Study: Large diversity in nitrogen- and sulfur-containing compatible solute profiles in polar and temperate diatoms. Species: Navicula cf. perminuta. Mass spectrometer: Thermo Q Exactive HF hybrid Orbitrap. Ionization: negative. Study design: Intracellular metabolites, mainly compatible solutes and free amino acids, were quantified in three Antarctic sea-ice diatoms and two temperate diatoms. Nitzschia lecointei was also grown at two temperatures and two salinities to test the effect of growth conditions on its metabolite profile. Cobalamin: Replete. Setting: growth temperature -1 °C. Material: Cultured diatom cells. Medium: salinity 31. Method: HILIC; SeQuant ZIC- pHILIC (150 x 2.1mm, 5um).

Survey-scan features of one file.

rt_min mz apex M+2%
18.03 125.035 3.4e5 -
18.03 98.035 2.2e5 -
18.03 69.008 2.2e5 -
18.03 112.985 1.2e5 -
18.04 60.957 3.4e5 -
18.04 138.030 1.4e5 -
18.04 191.019 1.2e5 -
18.06 61.008 1.9e5 -
18.06 94.004 1.4e5 -
18.07 159.067 5.4e5 -
18.07 124.051 4.9e5 -
18.07 152.046 2.4e5 -
18.07 164.046 2.2e5 -
18.07 140.046 1.7e5 -
18.07 184.062 1.7e5 -
18.07 134.071 1.5e5 -
18.07 117.019 1.4e5 -
18.07 220.936 1.2e5 -
18.11 115.003 1.1e5 -
18.11 159.030 1.1e5 -
18.12 60.957 3.2e5 -
18.12 60.974 1.6e5 -
18.12 328.880 1.1e5 -
18.14 180.957 8.6e4 -
18.15 95.979 1.5e5 -
18.15 259.023 1.0e5 -
18.15 205.073 9.7e4 -
18.17 61.005 2.8e5 -
18.17 123.019 1.7e5 -
18.17 172.062 1.6e5 -
18.19 227.473 2.1e5 -
18.19 139.051 1.2e5 -
18.19 113.023 9.2e4 -
18.20 60.967 2.1e5 -
18.22 61.003 4.9e5 -
18.22 60.980 3.6e5 -
18.22 61.027 3.3e5 -
18.22 60.978 2.4e5 -
18.22 71.013 2.1e5 -
18.23 60.869 5.8e5 -
18.23 66.009 3.0e5 -
18.25 173.046 1.8e5 -
18.25 89.013 1.3e5 -
18.25 228.070 8.5e4 -
18.26 166.957 8.9e4 -
18.28 88.003 1.6e5 -
18.28 74.993 1.2e5 -
18.30 152.917 1.6e5 -
18.30 152.046 1.4e5 -
18.30 116.024 1.4e5 -
18.31 256.891 1.5e5 -
18.33 85.028 1.5e5 -
18.33 220.936 1.1e5 -
18.33 165.040 9.1e4 -
18.33 149.008 8.8e4 -
18.34 227.472 2.2e5 -
18.34 105.935 1.0e5 -
18.36 61.027 3.2e5 -
18.36 107.037 1.3e5 -
18.38 61.115 5.5e5 -
18.38 60.869 5.2e5 -
18.38 224.906 1.6e5 -
18.41 61.036 3.3e5 -
18.41 115.075 1.5e5 -
18.42 198.954 1.8e5 -
18.42 192.910 1.2e5 -
18.42 74.993 1.2e5 -
18.44 61.008 2.3e5 -
18.44 191.019 1.5e5 -
18.44 171.012 1.0e5 -
18.45 188.939 1.5e5 -
18.45 137.940 1.1e5 -
18.47 123.901 1.2e5 -
18.48 249.971 1.2e5 -
18.50 61.010 1.6e5 -
18.50 166.054 1.5e5 -
18.51 61.004 3.9e5 -
18.51 108.056 1.8e5 -
18.51 89.013 1.5e5 -
18.51 150.030 1.4e5 -
18.51 165.078 1.1e5 -
18.55 173.083 1.8e5 -
18.55 112.039 1.7e5 -
18.55 156.077 1.5e5 -
18.55 166.957 9.5e4 -
18.56 174.067 1.2e5 -
18.61 144.056 2.6e5 -
18.61 123.019 1.8e5 -
18.61 100.039 1.1e5 -
18.64 214.080 2.5e5 -
18.64 94.004 1.4e5 -
18.65 89.023 1.2e5 -
18.67 112.985 1.3e5 -
18.67 161.083 1.1e5 -
18.68 61.027 3.0e5 -
18.70 71.013 1.8e5 -
18.70 96.056 1.4e5 -
18.71 178.059 3.9e5 -
18.71 61.998 1.9e5 -
18.71 123.901 9.8e4 -
18.73 295.034 1.5e5 -
18.74 337.907 1.5e5 -
18.76 84.008 1.5e5 -
18.76 138.019 1.1e5 -
18.76 174.101 1.1e5 -
18.76 74.993 1.0e5 -
18.77 195.086 5.4e5 -
18.77 369.198 2.3e5 -
18.79 235.079 2.7e5 -
18.79 229.062 1.9e5 -
18.79 301.051 1.5e5 -
18.80 101.060 1.1e5 -
18.80 191.094 1.1e5 -
18.80 100.003 8.2e4 -
18.82 115.075 1.7e5 -
18.82 293.054 1.1e5 -
18.84 174.107 3.1e5 -
18.84 100.039 1.4e5 -
18.85 82.040 5.5e5 -
18.85 65.997 5.3e5 -
18.85 125.035 4.5e5 -
18.85 138.066 3.9e5 -
18.85 93.008 3.6e5 -
18.85 152.046 3.2e5 -
18.85 67.029 2.9e5 -
18.85 69.008 2.6e5 -
18.85 120.019 2.3e5 -
18.85 164.082 1.9e5 -
18.85 184.062 1.7e5 -
18.85 72.008 1.5e5 -
18.85 210.078 1.5e5 -
18.85 158.046 1.0e5 -
18.85 230.105 9.8e4 -
18.87 108.056 2.4e5 -
18.87 249.970 1.2e5 -
18.88 110.024 1.5e5 -
18.88 91.021 1.4e5 -
18.88 117.019 1.3e5 -
18.88 165.078 7.5e4 -
18.90 115.039 1.3e5 -
18.91 98.024 6.4e5 -
18.91 94.004 3.1e5 -
18.91 76.003 2.4e5 -
18.91 96.056 2.2e5 -
18.91 139.050 2.1e5 -
18.91 227.474 2.0e5 -
18.91 108.039 1.9e5 -
18.91 112.039 1.9e5 -
18.91 188.057 1.9e5 -
18.91 72.992 1.9e5 -
18.91 228.089 1.8e5 -
18.91 174.067 1.7e5 -
18.91 179.057 1.6e5 -
18.91 98.035 1.5e5 -
18.91 129.055 9.8e4 -
18.93 133.059 1.4e5 -
18.93 141.001 1.3e5 -
18.93 172.957 1.1e5 -
18.94 61.027 3.4e5 -
18.94 191.057 1.5e5 -
18.94 60.763 1.3e5 -
18.94 157.012 1.0e5 -
18.99 171.011 1.2e5 -
19.00 183.067 1.7e5 -
19.00 89.013 1.7e5 -
19.00 115.003 1.6e5 -
19.02 60.967 3.7e5 -
19.02 61.017 2.4e5 -
19.02 151.062 1.3e5 -
19.04 335.027 1.3e5 -
19.05 165.040 1.3e5 -
19.07 148.952 8.4e4 -
19.08 165.078 1.6e5 -
19.10 61.998 2.4e5 -
19.11 174.067 1.3e5 -
19.13 61.027 2.5e5 -
19.13 61.009 1.8e5 -
19.13 166.054 1.5e5 -
19.14 111.055 5.7e5 -
19.14 111.019 5.2e5 -
19.14 125.035 4.9e5 -
19.14 93.008 4.7e5 -
19.14 161.046 4.1e5 -
19.14 69.008 3.3e5 -
19.14 134.071 2.7e5 -
19.14 138.030 2.7e5 -
19.14 123.019 2.5e5 -
19.14 84.019 2.3e5 -
19.14 104.024 2.1e5 -
19.14 84.008 2.1e5 -
19.14 127.050 2.0e5 -
19.14 112.039 2.0e5 -
19.14 100.039 1.6e5 -
19.18 72.008 1.4e5 -
19.19 60.869 5.8e5 -
19.19 202.073 2.5e5 -
19.19 61.003 2.3e5 -
19.19 227.471 2.1e5 -
19.19 158.035 1.4e5 -
19.19 91.021 1.2e5 -
19.19 85.028 1.1e5 -
19.21 171.067 5.2e5 -
19.21 133.051 4.8e5 -
19.21 171.012 1.4e5 -
19.21 172.957 1.0e5 -
19.24 60.957 3.1e5 -
19.25 90.009 6.5e5 -
19.25 119.024 4.4e5 -
19.25 89.013 3.1e5 -
19.25 216.089 2.5e5 -
19.25 146.035 2.3e5 -
19.25 185.083 1.7e5 -
19.25 196.063 1.7e5 -
19.25 210.078 1.5e5 -
19.25 142.040 1.4e5 -
19.25 213.088 1.3e5 -
19.25 225.089 1.3e5 -
19.25 156.056 1.2e5 -
19.25 169.051 9.4e4 -
19.29 120.019 1.8e5 -
19.30 61.115 6.6e5 -
19.30 127.050 1.8e5 -
19.32 194.906 7.8e4 -
19.33 61.027 3.0e5 -
19.33 88.003 1.3e5 -
19.33 328.880 1.2e5 -
19.35 160.062 1.0e5 -
19.35 171.138 8.3e4 -
19.35 105.935 8.0e4 -
19.36 166.054 1.5e5 -
19.38 61.002 5.4e5 -
19.38 80.011 1.3e5 -
19.38 101.060 1.2e5 -
19.39 100.039 1.3e5 -
19.39 151.062 1.1e5 -
19.44 112.998 1.5e5 -
19.44 89.023 1.0e5 -
19.46 112.985 1.5e5 -
19.46 92.032 1.1e5 -
19.47 61.009 1.9e5 -
19.50 60.957 3.1e5 -
19.52 227.474 1.8e5 -
19.52 249.970 1.3e5 -
19.54 214.080 1.9e5 -
19.54 105.935 1.3e5 -
19.58 60.973 1.9e5 -
19.58 158.035 1.2e5 -
19.62 110.035 6.5e5 -
19.62 121.040 6.3e5 -
19.62 97.040 6.1e5 -
19.62 107.043 6.0e5 -
19.62 90.009 5.9e5 -
19.62 149.046 5.6e5 -
19.62 125.035 5.6e5 -
19.62 111.055 5.4e5 -
19.62 99.019 5.3e5 -
19.62 189.078 5.2e5 -
19.62 147.067 4.7e5 -
19.62 69.008 4.6e5 -
19.62 111.019 4.5e5 -
19.62 116.024 3.9e5 -
19.62 67.029 3.8e5 -
19.62 76.987 3.4e5 -
19.62 140.046 3.3e5 -
19.62 119.024 3.2e5 -
19.62 84.019 3.1e5 -
19.62 123.019 3.0e5 -
19.62 139.050 2.5e5 -
19.62 108.056 2.5e5 -
19.62 154.061 2.5e5 -
19.62 120.019 2.2e5 -
19.62 84.008 2.1e5 -
19.62 205.073 2.1e5 -
19.62 138.030 2.1e5 -
19.62 151.062 2.0e5 -
19.62 191.057 1.9e5 -
19.62 193.073 1.9e5 -
19.62 179.057 1.8e5 -
19.62 72.992 1.7e5 -
19.62 210.079 1.4e5 -
19.62 110.024 1.3e5 -
19.62 135.067 1.2e5 -
19.62 115.003 1.0e5 -
19.63 184.062 2.1e5 -
19.63 100.039 1.9e5 -
19.63 225.089 1.6e5 -
19.63 196.063 1.4e5 -
19.63 166.957 1.3e5 -
19.63 172.957 1.1e5 -
19.65 91.021 1.3e5 -
19.66 148.961 1.2e5 -
19.68 60.978 3.0e5 -
19.68 227.474 1.9e5 -
19.68 119.060 1.7e5 -
19.68 143.107 1.1e5 -
19.68 235.079 8.3e4 -
19.69 165.019 1.8e5 -
19.69 64.000 1.8e5 -
19.69 95.979 1.7e5 -
19.71 61.001 6.3e5 -
19.71 117.019 1.3e5 -
19.74 61.012 1.4e5 -
19.76 165.078 1.5e5 -
19.76 190.918 1.5e5 -
19.77 134.071 2.2e5 -
19.77 228.089 1.5e5 -
19.77 204.089 1.4e5 -
19.77 100.003 1.1e5 -
19.77 195.086 1.0e5 -
19.77 94.004 8.8e4 -
19.79 61.027 3.4e5 -
19.79 174.067 1.8e5 -
19.79 161.083 1.5e5 -
19.79 60.975 1.4e5 -
19.79 89.023 1.4e5 -
19.80 172.957 1.3e5 -
19.84 61.017 3.8e5 -
19.85 133.059 1.4e5 -
19.85 108.056 1.2e5 -
19.90 227.474 2.0e5 -
19.91 141.001 1.4e5 -
19.93 165.040 7.9e4 -
19.95 213.074 2.0e5 -
19.95 73.028 1.8e5 -
19.95 88.003 1.6e5 -
19.96 72.992 1.2e5 -
19.96 112.998 1.0e5 -
19.98 119.024 4.0e5 -
19.98 149.046 3.7e5 -
19.98 183.067 1.7e5 -
19.98 210.078 1.5e5 -
19.98 164.939 1.5e5 -
19.98 156.056 1.4e5 -
19.98 296.883 1.1e5 -
19.99 214.081 2.6e5 -
19.99 112.039 1.9e5 -
19.99 99.008 9.5e4 -
20.01 60.957 3.1e5 -
20.01 60.967 3.0e5 -
20.01 195.086 1.2e5 -
20.01 283.638 7.4e4 -
20.03 179.057 1.6e5 -
20.03 110.024 1.1e5 -
20.04 67.029 2.5e5 -
20.04 98.035 1.5e5 -
20.04 94.004 1.5e5 -
20.04 137.046 1.4e5 -
20.06 91.021 1.3e5 -
20.06 94.992 9.3e4 -
20.09 61.004 2.8e5 -
20.10 60.979 2.3e5 -
20.10 115.039 1.8e5 -
20.12 89.013 3.4e5 -
20.12 180.958 1.5e5 -
20.12 204.089 1.4e5 -
20.12 78.958 9.1e4 -
20.15 60.967 2.4e5 -
20.15 98.955 1.5e5 -
20.17 60.947 4.0e5 -
20.17 61.027 2.8e5 -
20.17 60.974 1.8e5 -
20.18 85.028 1.1e5 -
20.18 94.992 1.0e5 -
20.20 166.957 1.5e5 -
20.22 76.003 3.6e5 -
20.22 112.998 1.1e5 -
20.22 160.062 1.1e5 -
20.23 60.869 4.6e5 -
20.23 61.009 1.9e5 -
20.25 80.011 1.2e5 -
20.26 158.008 4.2e5 -
20.26 203.093 1.3e5 -
20.31 71.013 2.4e5 -
20.31 227.473 2.2e5 -
20.31 296.883 2.0e5 -
20.33 74.993 1.8e5 -
20.33 107.037 1.3e5 -
20.34 192.910 2.0e5 -
20.34 264.899 1.5e5 -
20.36 60.979 1.6e5 -
20.36 131.082 1.3e5 -
20.37 162.067 6.2e5 -
20.37 90.009 6.0e5 -
20.37 149.046 5.7e5 -
20.37 138.066 5.3e5 -
20.37 146.035 4.7e5 -
20.37 147.067 4.6e5 -
20.37 152.046 4.3e5 -
20.37 164.046 3.8e5 -
20.37 172.062 3.7e5 -
20.37 120.019 3.3e5 -
20.37 96.056 3.1e5 -
20.37 138.030 3.0e5 -
20.37 201.078 2.9e5 -
20.37 137.046 2.4e5 -
20.37 84.008 2.2e5 -
20.37 174.067 2.2e5 -
20.37 165.019 2.1e5 -
20.37 151.051 2.1e5 -
20.37 193.073 2.1e5 -
